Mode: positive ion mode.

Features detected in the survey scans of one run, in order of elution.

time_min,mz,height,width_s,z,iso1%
10.64,209.937,5.0e3,2,-,-
10.64,136.464,4.7e3,8,-,-
10.64,245.914,4.5e3,5,-,-
10.64,184.985,4.3e3,6,-,-
10.64,247.167,1.7e4,5,1,18
10.64,68.994,1.1e4,19,-,-
10.64,165.113,8.8e3,5,-,-
10.64,127.967,6.8e3,4,-,-
10.64,293.854,4.4e3,4,-,-
10.65,156.982,8.3e3,3,-,-
10.65,101.953,4.8e3,3,-,-
10.65,280.883,4.7e3,2,-,-
10.66,111.983,1.7e4,14,-,-
10.66,169.977,2.9e4,27,-,-
10.66,258.887,1.2e4,29,-,-
10.66,176.971,8.5e3,16,-,-
10.67,126.961,9.2e3,2,-,-
10.67,149.956,8.1e3,7,-,-
10.67,189.961,5.3e3,6,-,-
10.67,81.521,2.7e4,8,-,-
10.67,61.008,9.5e3,8,-,-
10.67,82.014,7.5e3,14,-,-
10.67,73.532,5.0e3,11,-,-
10.68,260.925,2.2e4,5,-,-
10.68,231.907,6.6e3,4,-,-
10.69,123.040,1.6e4,15,-,-
10.69,244.946,5.1e3,8,-,-
10.69,89.940,4.8e3,14,-,-
10.69,219.899,3.1e4,10,-,-
10.69,236.939,1.0e4,10,-,-
10.69,297.875,9.1e3,11,-,-
10.69,237.907,6.2e3,8,-,-
10.69,257.975,4.3e3,8,-,-
10.70,392.814,1.2e4,7,-,-
10.70,56.967,4.6e3,15,-,-
10.70,112.956,2.8e4,13,-,-
10.70,148.977,6.7e3,15,-,-
10.70,154.004,4.3e3,14,-,-
10.71,167.013,2.1e4,16,-,-
10.72,208.944,3.3e4,15,-,-
